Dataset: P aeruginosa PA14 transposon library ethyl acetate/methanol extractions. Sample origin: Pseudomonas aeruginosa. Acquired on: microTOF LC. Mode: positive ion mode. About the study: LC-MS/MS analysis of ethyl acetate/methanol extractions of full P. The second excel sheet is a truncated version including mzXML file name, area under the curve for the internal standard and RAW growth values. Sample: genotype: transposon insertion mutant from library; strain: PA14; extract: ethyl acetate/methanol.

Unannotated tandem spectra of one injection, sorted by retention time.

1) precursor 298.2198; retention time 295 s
dominant [above 70% of base peak]: 298.218
minor [10-30%]: 185.083 / 184.077 / 172.076 / 159.068
trace [below 10%]: 296.203 / 214.119 / 212.109 / 199.094 / 198.093 / 186.091 / 173.084 / 168.079 / 160.072 / 158.064 / 149.083 / 145.056 / 131.070

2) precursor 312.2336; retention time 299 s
dominant [above 70% of base peak]: 312.231
minor [10-30%]: 310.214 / 175.063 / 172.075 / 160.074 / 159.069
trace [below 10%]: 268.209 / 210.091 / 200.100 / 198.092 / 188.073 / 186.085 / 184.073 / 176.066 / 174.055 / 173.081 / 158.064 / 146.060

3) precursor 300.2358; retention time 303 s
dominant [above 70% of base peak]: 300.234
major [30-70%]: 298.218
minor [10-30%]: 184.076 / 172.076 / 159.068
trace [below 10%]: 198.091 / 186.090 / 185.082 / 173.081 / 168.082 / 160.072

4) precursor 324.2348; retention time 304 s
dominant [above 70% of base peak]: 324.233
major [30-70%]: 198.093 / 184.075 / 172.076
minor [10-30%]: 225.112 / 199.109 / 185.085 / 159.068
trace [below 10%]: 270.196 / 252.131 / 240.082 / 200.101 / 195.139 / 189.123 / 186.094 / 183.077 / 173.086 / 160.075

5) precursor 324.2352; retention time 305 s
dominant [above 70% of base peak]: 324.232
major [30-70%]: 198.092 / 172.075
minor [10-30%]: 185.082 / 184.074 / 183.068 / 160.070 / 159.067
trace [below 10%]: 226.118 / 225.113 / 224.112 / 214.118 / 212.108 / 200.104 / 199.093 / 186.087 / 173.082 / 171.073

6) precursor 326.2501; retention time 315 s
dominant [above 70% of base peak]: 326.248
major [30-70%]: 324.233 / 198.091 / 172.076 / 159.068
minor [10-30%]: 184.077 / 173.086
trace [below 10%]: 226.118 / 210.094 / 199.091 / 188.072 / 186.088 / 185.081 / 183.062 / 182.095 / 168.082 / 160.073 / 118.076

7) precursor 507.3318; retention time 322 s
dominant [above 70% of base peak]: 153.127
major [30-70%]: 507.327 / 171.139
minor [10-30%]: 135.114
trace [below 10%]: 247.156 / 189.158 / 172.142 / 154.133 / 143.105 / 136.109 / 115.076 / 111.110 / 109.097 / 107.083 / 97.059 / 85.030 / 83.084

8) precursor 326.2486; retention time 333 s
dominant [above 70% of base peak]: 326.248
minor [10-30%]: 324.229 / 186.076 / 185.081 / 184.077 / 172.078 / 159.067
trace [below 10%]: 310.142 / 271.119 / 261.065 / 214.125 / 198.098 / 190.042 / 174.051 / 169.061 / 168.082 / 157.071

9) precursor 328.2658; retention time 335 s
dominant [above 70% of base peak]: 328.262
major [30-70%]: 326.248 / 184.076
minor [10-30%]: 185.083 / 172.077 / 159.070
trace [below 10%]: 312.188 / 270.203 / 256.155 / 229.081 / 215.118 / 199.095 / 189.074 / 187.025 / 186.093 / 167.018 / 161.132 / 84.080

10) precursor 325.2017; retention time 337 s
dominant [above 70% of base peak]: 214.128 / 186.102 / 185.087 / 159.072 / 102.013
major [30-70%]: 289.126 / 273.128 / 252.172 / 198.089 / 184.077 / 183.089 / 175.071 / 173.086 / 172.074 / 168.099 / 153.048 / 146.997 / 140.993

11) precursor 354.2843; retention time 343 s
dominant [above 70% of base peak]: 172.073 / 159.067
major [30-70%]: 352.254 / 351.356 / 227.088 / 187.095 / 186.085 / 168.091
minor [10-30%]: 312.289 / 269.139 / 184.073 / 173.077 / 153.126

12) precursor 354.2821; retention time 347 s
dominant [above 70% of base peak]: 354.281
minor [10-30%]: 352.260 / 186.094 / 172.077 / 159.069
trace [below 10%]: 303.199 / 242.161 / 228.136 / 199.086 / 187.086 / 184.076 / 179.066 / 173.081 / 141.061

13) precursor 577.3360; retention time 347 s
dominant [above 70% of base peak]: 379.170
major [30-70%]: 407.195 / 380.167
minor [10-30%]: 303.188 / 149.013 / 104.996
trace [below 10%]: 575.395 / 535.365 / 473.228 / 408.201 / 261.148 / 237.188 / 233.114 / 218.017 / 215.094 / 212.174

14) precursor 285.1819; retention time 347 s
dominant [above 70% of base peak]: 186.056
major [30-70%]: 189.072 / 175.065 / 174.052
minor [10-30%]: 226.109 / 201.079 / 200.068 / 198.080 / 188.064 / 176.080 / 168.083 / 158.064 / 154.059 / 148.066 / 147.067 / 146.056 / 145.079 / 134.064

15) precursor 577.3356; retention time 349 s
dominant [above 70% of base peak]: 379.172
minor [10-30%]: 408.211 / 407.203 / 380.175 / 233.111
trace [below 10%]: 535.114 / 493.320 / 441.242 / 351.010 / 321.183 / 303.183 / 296.224 / 288.194 / 286.196 / 234.115 / 216.101 / 116.991 / 104.989

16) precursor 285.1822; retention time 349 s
dominant [above 70% of base peak]: 186.056 / 175.062
minor [10-30%]: 267.156 / 216.091 / 201.088 / 200.068 / 188.068 / 187.828 / 187.060 / 185.086 / 184.073 / 154.137 / 147.121 / 146.058 / 130.065 / 83.084

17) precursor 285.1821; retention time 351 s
dominant [above 70% of base peak]: 186.057 / 175.064
major [30-70%]: 188.068 / 176.075 / 174.048
minor [10-30%]: 202.083 / 200.066 / 187.059 / 158.055 / 147.066 / 146.058

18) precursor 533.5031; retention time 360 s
dominant [above 70% of base peak]: 278.246
major [30-70%]: 279.248
minor [10-30%]: 277.200 / 223.108 / 219.175 / 181.152 / 168.057
trace [below 10%]: 530.403 / 318.207 / 274.178 / 199.166

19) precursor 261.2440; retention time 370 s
dominant [above 70% of base peak]: 175.063
minor [10-30%]: 188.071 / 162.053 / 147.066
trace [below 10%]: 198.116 / 189.079 / 176.059 / 160.065 / 146.063 / 145.040

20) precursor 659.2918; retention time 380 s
dominant [above 70% of base peak]: 659.284
trace [below 10%]: 637.370 / 581.246 / 474.100 / 391.147 / 389.245 / 333.278 / 327.231 / 173.086 / 142.937

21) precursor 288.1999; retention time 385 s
dominant [above 70% of base peak]: 288.200
major [30-70%]: 286.179 / 186.056 / 175.064
minor [10-30%]: 189.070 / 188.068 / 187.965 / 159.064 / 147.065 / 134.063
trace [below 10%]: 228.135 / 202.083 / 201.078 / 177.074 / 176.058 / 174.059 / 146.057 / 119.075

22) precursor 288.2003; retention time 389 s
dominant [above 70% of base peak]: 288.203 / 286.178
major [30-70%]: 186.054 / 175.066
minor [10-30%]: 272.197 / 259.112 / 201.079 / 188.072 / 187.062 / 147.074 / 146.059 / 132.042
trace [below 10%]: 273.186 / 232.732 / 214.100 / 189.070 / 176.076 / 172.081

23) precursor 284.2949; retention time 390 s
dominant [above 70% of base peak]: 284.294
major [30-70%]: 186.056
minor [10-30%]: 188.072 / 187.060 / 175.067
trace [below 10%]: 228.242 / 214.240 / 214.091 / 200.221 / 192.062 / 189.088 / 187.147 / 184.073 / 183.080 / 159.067 / 147.995 / 146.071 / 88.078

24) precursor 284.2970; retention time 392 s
dominant [above 70% of base peak]: 284.293
minor [10-30%]: 186.052
trace [below 10%]: 282.150 / 226.098 / 202.081 / 200.202 / 200.073 / 172.164 / 156.074 / 149.129 / 146.063 / 142.160 / 139.106 / 119.061 / 116.110 / 112.120 / 93.069 / 70.066

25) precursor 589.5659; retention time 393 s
dominant [above 70% of base peak]: 306.276
minor [10-30%]: 308.169 / 159.074
trace [below 10%]: 587.387 / 520.279 / 498.456 / 366.290 / 329.124 / 316.232 / 307.279 / 289.216 / 287.177 / 284.288 / 247.235 / 207.161 / 173.135

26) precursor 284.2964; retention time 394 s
dominant [above 70% of base peak]: 284.297
minor [10-30%]: 282.166 / 226.102 / 186.055
trace [below 10%]: 228.106 / 224.109 / 214.080 / 200.915 / 199.121 / 197.085 / 183.067 / 174.056 / 147.082 / 107.078 / 95.081 / 83.083 / 71.083 / 67.047

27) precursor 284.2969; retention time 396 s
dominant [above 70% of base peak]: 284.294
minor [10-30%]: 282.162 / 226.096 / 186.055 / 175.062
trace [below 10%]: 227.097 / 214.215 / 188.072 / 174.054 / 144.144 / 135.111 / 123.116 / 120.057 / 106.050 / 98.066 / 97.099 / 92.047 / 81.071

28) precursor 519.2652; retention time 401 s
dominant [above 70% of base peak]: 519.267
minor [10-30%]: 480.269 / 479.264 / 363.162
trace [below 10%]: 516.249 / 481.232 / 476.768 / 475.186 / 365.181 / 315.236 / 288.193 / 269.160 / 251.150 / 201.187 / 157.071

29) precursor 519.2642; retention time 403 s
dominant [above 70% of base peak]: 479.266
major [30-70%]: 480.270 / 363.171
minor [10-30%]: 516.245 / 481.316 / 364.179 / 315.231 / 298.212 / 251.052 / 217.113 / 158.962
trace [below 10%]: 516.766 / 433.243 / 385.238

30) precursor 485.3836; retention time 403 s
dominant [above 70% of base peak]: 485.382
minor [10-30%]: 385.241 / 380.864 / 261.755
trace [below 10%]: 416.336 / 189.122 / 119.082 / 118.124
